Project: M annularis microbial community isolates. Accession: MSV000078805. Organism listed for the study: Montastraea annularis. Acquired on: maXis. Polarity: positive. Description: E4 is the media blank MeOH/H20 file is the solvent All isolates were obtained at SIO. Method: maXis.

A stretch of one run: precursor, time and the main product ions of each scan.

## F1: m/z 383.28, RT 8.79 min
```
115.34 | 22
223.15 | 19
295.20 | 84
304.54 | 20
313.20 | 64
328.03 | 19
331.22 | 100
376.26 | 19
381.26 | 19
383.28 | 53
```

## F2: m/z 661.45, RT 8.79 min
```
332.22 | 35
341.25 | 36
382.69 | 45
443.18 | 39
458.83 | 38
537.30 | 41
541.96 | 35
595.80 | 32
661.34 | 38
661.45 | 100
```

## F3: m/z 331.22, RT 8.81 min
```
191.94 | 63
210.16 | 81
226.11 | 57
260.91 | 57
281.12 | 57
294.73 | 60
307.77 | 66
311.15 | 65
313.21 | 90
331.22 | 100
```

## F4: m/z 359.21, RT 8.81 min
```
276.22 | 64
288.92 | 90
296.53 | 69
303.24 | 68
311.05 | 58
313.20 | 79
313.70 | 61
320.23 | 54
331.22 | 100
333.26 | 76
```

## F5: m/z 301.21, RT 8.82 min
```
157.01 | 45
160.05 | 43
160.93 | 41
179.18 | 40
193.17 | 40
212.25 | 42
251.94 | 41
276.93 | 41
279.92 | 41
301.21 | 100
```

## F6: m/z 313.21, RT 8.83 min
```
232.86 | 78
236.86 | 73
241.92 | 72
272.07 | 100
276.92 | 62
281.07 | 72
290.90 | 69
295.20 | 78
302.04 | 84
313.20 | 91
```

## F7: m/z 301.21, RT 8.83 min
```
214.07 | 48
218.93 | 41
219.92 | 48
230.92 | 40
249.60 | 59
258.26 | 46
260.92 | 44
276.88 | 43
281.92 | 39
301.21 | 100
```

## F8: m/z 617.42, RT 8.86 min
```
254.00 | 21
362.87 | 24
493.78 | 22
519.43 | 22
539.82 | 21
550.77 | 27
571.75 | 21
573.43 | 21
617.42 | 100
617.50 | 23
```

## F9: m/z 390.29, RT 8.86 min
```
167.05 | 26
224.91 | 24
279.20 | 25
349.26 | 29
353.24 | 24
359.05 | 25
362.01 | 25
369.26 | 24
375.41 | 24
390.29 | 100
```

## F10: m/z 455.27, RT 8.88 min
```
335.23 | 31
353.24 | 100
354.24 | 27
371.25 | 62
372.25 | 25
389.26 | 18
409.27 | 71
427.27 | 18
452.80 | 18
455.27 | 67
```

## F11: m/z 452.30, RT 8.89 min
```
276.92 | 27
335.23 | 56
353.23 | 100
358.87 | 24
363.23 | 24
369.01 | 24
371.24 | 37
409.27 | 24
430.13 | 32
446.85 | 32
```

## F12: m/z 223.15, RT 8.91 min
```
131.00 | 100
141.00 | 46
167.44 | 44
169.96 | 50
191.94 | 91
194.13 | 44
205.14 | 76
207.88 | 43
209.54 | 46
210.45 | 43
```

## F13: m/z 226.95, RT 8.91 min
```
118.40 | 51
121.05 | 51
131.00 | 100
185.14 | 60
190.04 | 50
212.15 | 48
214.14 | 91
214.65 | 51
221.15 | 51
223.10 | 50
```

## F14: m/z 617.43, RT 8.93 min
```
301.10 | 58
321.21 | 55
335.87 | 48
498.83 | 44
502.83 | 47
538.88 | 56
549.77 | 57
578.14 | 46
612.11 | 46
617.42 | 100
```

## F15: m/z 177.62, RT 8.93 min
```
124.01 | 67
130.98 | 14
137.98 | 46
145.48 | 58
148.11 | 54
157.98 | 82
158.00 | 100
161.97 | 32
```

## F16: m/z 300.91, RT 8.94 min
```
184.13 | 47
243.14 | 48
251.41 | 62
260.12 | 48
267.92 | 48
276.27 | 51
288.91 | 51
294.94 | 50
298.92 | 100
301.15 | 55
```

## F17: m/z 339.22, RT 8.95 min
```
233.90 | 37
278.42 | 37
286.17 | 35
290.90 | 34
302.39 | 39
313.21 | 44
321.21 | 79
329.90 | 39
339.19 | 34
339.22 | 100
```

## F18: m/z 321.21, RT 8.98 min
```
111.08 | 40
130.09 | 37
181.15 | 41
197.92 | 45
244.85 | 38
281.00 | 45
283.03 | 38
306.25 | 38
313.07 | 38
321.21 | 100
```

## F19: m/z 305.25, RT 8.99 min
```
159.98 | 68
161.45 | 75
198.90 | 80
239.14 | 70
248.95 | 86
276.04 | 67
276.07 | 84
285.06 | 68
295.11 | 76
305.25 | 100
```

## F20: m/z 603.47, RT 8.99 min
```
321.21 | 37
322.21 | 25
325.21 | 20
339.22 | 100
340.23 | 18
341.25 | 17
342.22 | 19
357.23 | 45
419.39 | 21
603.46 | 37
```

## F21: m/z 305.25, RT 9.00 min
```
225.01 | 45
257.15 | 40
258.04 | 50
262.66 | 51
267.16 | 52
273.82 | 50
276.08 | 52
300.40 | 45
304.94 | 48
305.31 | 100
```

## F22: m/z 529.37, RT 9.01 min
```
140.89 | 38
319.88 | 39
431.83 | 31
432.17 | 35
444.85 | 31
457.61 | 32
480.47 | 42
497.33 | 33
498.29 | 34
529.37 | 100
```

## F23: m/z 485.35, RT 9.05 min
```
359.85 | 58
383.15 | 87
396.87 | 52
398.89 | 57
410.89 | 70
438.87 | 60
442.84 | 54
446.86 | 52
463.24 | 53
485.34 | 100
```

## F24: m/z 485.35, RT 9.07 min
```
341.24 | 29
374.83 | 29
394.83 | 27
438.11 | 27
438.82 | 32
439.35 | 32
439.81 | 35
461.29 | 29
464.33 | 30
485.34 | 100
```

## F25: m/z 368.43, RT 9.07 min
```
195.87 | 39
202.00 | 36
202.13 | 45
234.42 | 36
286.90 | 38
305.21 | 41
314.08 | 40
326.31 | 35
329.87 | 47
368.43 | 100
```

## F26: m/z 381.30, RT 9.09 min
```
201.01 | 16
208.14 | 18
279.22 | 16
296.87 | 15
302.90 | 18
313.20 | 16
313.37 | 18
327.87 | 21
358.86 | 18
381.30 | 100
```

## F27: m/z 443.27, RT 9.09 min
```
267.91 | 36
269.92 | 37
323.22 | 100
341.24 | 33
353.08 | 32
394.81 | 34
397.28 | 49
413.05 | 33
441.32 | 37
443.28 | 41
```

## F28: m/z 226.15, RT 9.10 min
```
114.95 | 42
161.95 | 42
162.01 | 40
166.97 | 39
185.13 | 39
194.13 | 79
199.14 | 43
203.14 | 100
222.15 | 46
223.65 | 43
```

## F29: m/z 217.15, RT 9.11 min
```
131.00 | 100
149.01 | 93
179.19 | 55
182.94 | 49
200.92 | 83
200.94 | 60
212.14 | 61
212.46 | 60
217.11 | 79
217.14 | 52
```

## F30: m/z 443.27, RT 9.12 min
```
208.14 | 45
323.22 | 56
327.89 | 51
341.23 | 100
359.24 | 57
385.32 | 35
397.26 | 39
411.85 | 35
415.27 | 49
443.27 | 45
```

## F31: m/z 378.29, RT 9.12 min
```
166.97 | 26
194.91 | 24
234.87 | 26
266.89 | 23
272.89 | 20
314.33 | 23
329.89 | 22
360.00 | 20
376.07 | 25
378.29 | 100
```

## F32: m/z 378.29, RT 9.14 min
```
301.06 | 66
313.21 | 64
325.35 | 71
326.91 | 66
329.88 | 63
331.21 | 100
337.38 | 67
346.08 | 73
346.52 | 67
378.29 | 89
```

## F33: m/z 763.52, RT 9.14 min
```
370.82 | 31
418.90 | 29
474.98 | 29
511.29 | 29
576.29 | 30
604.19 | 32
678.77 | 29
722.21 | 37
731.60 | 32
763.51 | 100
```

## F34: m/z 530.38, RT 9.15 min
```
181.95 | 87
197.05 | 100
264.91 | 80
302.89 | 80
348.67 | 76
460.84 | 89
476.97 | 69
477.82 | 87
527.29 | 100
530.38 | 85
```

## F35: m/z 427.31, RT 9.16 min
```
220.94 | 65
232.85 | 71
322.88 | 85
329.87 | 72
350.87 | 74
361.86 | 88
385.19 | 78
385.90 | 68
427.18 | 68
427.31 | 100
```

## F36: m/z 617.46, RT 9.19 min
```
118.97 | 22
220.94 | 25
288.93 | 27
406.36 | 28
456.84 | 25
523.84 | 23
606.40 | 22
614.32 | 22
617.37 | 22
617.46 | 100
```

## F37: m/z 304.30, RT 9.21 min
```
192.08 | 17
208.14 | 18
209.87 | 15
217.15 | 17
240.53 | 16
262.90 | 16
274.13 | 18
276.42 | 17
293.43 | 19
304.30 | 100
```

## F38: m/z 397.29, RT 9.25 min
```
176.81 | 21
275.85 | 25
341.44 | 20
341.90 | 25
355.52 | 24
355.85 | 21
360.88 | 23
363.25 | 24
375.94 | 29
397.29 | 100
```

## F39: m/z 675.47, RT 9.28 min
```
381.23 | 24
402.50 | 23
415.98 | 28
418.96 | 29
454.87 | 28
636.26 | 24
642.49 | 24
657.42 | 24
675.47 | 100
675.59 | 27
```

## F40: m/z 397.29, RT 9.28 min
```
126.99 | 45
240.87 | 35
277.87 | 33
327.37 | 46
329.83 | 38
341.89 | 37
342.26 | 47
368.29 | 36
395.25 | 38
397.29 | 100
```

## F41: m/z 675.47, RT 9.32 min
```
402.86 | 46
495.81 | 33
505.41 | 33
589.79 | 33
595.13 | 41
602.23 | 40
636.13 | 37
637.74 | 34
673.38 | 40
675.47 | 100
```

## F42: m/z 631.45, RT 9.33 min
```
340.22 | 27
356.91 | 22
434.84 | 24
451.82 | 32
463.81 | 28
466.78 | 24
467.82 | 23
484.80 | 23
601.09 | 26
631.44 | 100
```

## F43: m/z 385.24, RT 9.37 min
```
237.67 | 36
291.40 | 48
293.87 | 47
296.87 | 37
314.88 | 63
336.88 | 40
356.91 | 37
380.89 | 41
382.86 | 37
385.23 | 100
```

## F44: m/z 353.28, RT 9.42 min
```
99.06 | 54
182.90 | 55
241.93 | 64
288.92 | 71
313.29 | 100
313.88 | 58
331.34 | 65
332.30 | 77
353.26 | 77
353.31 | 92
```

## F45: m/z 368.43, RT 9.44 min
```
117.58 | 36
130.97 | 24
177.92 | 22
220.94 | 27
237.19 | 23
310.16 | 25
323.56 | 24
332.21 | 22
368.15 | 24
368.42 | 100
```

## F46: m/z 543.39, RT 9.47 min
```
472.82 | 43
496.28 | 33
498.98 | 46
510.35 | 33
514.75 | 36
519.18 | 37
524.85 | 36
540.36 | 59
540.87 | 39
543.39 | 100
```

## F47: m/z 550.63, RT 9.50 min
```
184.90 | 40
304.82 | 30
350.90 | 100
374.85 | 51
434.81 | 33
439.82 | 30
479.91 | 42
484.77 | 29
548.35 | 34
550.64 | 52
```

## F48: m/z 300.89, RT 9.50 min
```
212.24 | 61
225.97 | 54
231.94 | 75
258.15 | 61
277.89 | 86
284.07 | 75
298.31 | 64
299.34 | 63
301.22 | 61
301.23 | 100
```

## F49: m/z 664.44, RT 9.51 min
```
385.24 | 29
439.78 | 26
452.89 | 24
477.32 | 32
527.26 | 26
577.35 | 29
661.29 | 25
661.48 | 55
662.44 | 55
664.43 | 100
```

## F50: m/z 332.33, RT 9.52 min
```
181.16 | 37
202.95 | 47
224.93 | 39
230.92 | 39
246.86 | 58
298.45 | 41
299.89 | 44
330.34 | 43
332.12 | 38
332.33 | 100
```

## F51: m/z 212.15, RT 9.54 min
```
131.95 | 63
143.95 | 73
166.95 | 100
167.46 | 71
167.97 | 60
168.55 | 59
172.97 | 57
175.97 | 75
182.94 | 67
196.14 | 59
```

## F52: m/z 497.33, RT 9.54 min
```
109.03 | 43
168.83 | 62
226.96 | 77
249.11 | 36
340.36 | 34
404.81 | 40
446.84 | 34
469.79 | 40
495.23 | 39
497.33 | 100
```

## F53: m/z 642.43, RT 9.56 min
```
283.28 | 18
429.85 | 19
477.18 | 21
480.24 | 21
485.35 | 20
490.30 | 22
593.78 | 23
594.82 | 19
595.81 | 18
642.42 | 100
```

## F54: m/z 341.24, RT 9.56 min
```
221.12 | 51
242.03 | 35
260.48 | 35
278.90 | 53
290.90 | 52
292.90 | 28
330.00 | 38
339.21 | 31
341.25 | 100
341.40 | 25
```

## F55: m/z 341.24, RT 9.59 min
```
145.09 | 28
195.14 | 23
262.26 | 21
298.94 | 30
299.14 | 20
305.16 | 19
327.95 | 15
341.24 | 100
341.37 | 23
341.40 | 16
```

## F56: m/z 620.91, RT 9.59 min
```
240.62 | 20
311.30 | 22
335.24 | 27
341.37 | 22
412.83 | 24
481.40 | 20
556.76 | 22
617.44 | 22
620.92 | 100
621.05 | 20
```

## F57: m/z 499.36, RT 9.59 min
```
226.95 | 60
321.10 | 24
390.84 | 23
465.27 | 29
478.82 | 24
478.97 | 27
496.83 | 25
496.94 | 23
497.82 | 26
499.36 | 100
```

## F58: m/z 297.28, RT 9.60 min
```
97.10 | 42
112.09 | 42
121.10 | 67
123.12 | 47
141.16 | 43
167.14 | 45
234.07 | 41
260.92 | 43
261.26 | 89
279.27 | 100
```

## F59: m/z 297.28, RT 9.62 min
```
125.10 | 100
142.09 | 53
153.13 | 49
173.16 | 53
214.93 | 59
232.93 | 51
257.02 | 49
257.16 | 54
262.27 | 52
279.27 | 54
```

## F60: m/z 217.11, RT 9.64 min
```
97.10 | 25
149.02 | 24
156.90 | 26
177.62 | 31
185.67 | 38
188.12 | 25
200.93 | 29
200.96 | 43
212.64 | 29
217.10 | 100
```
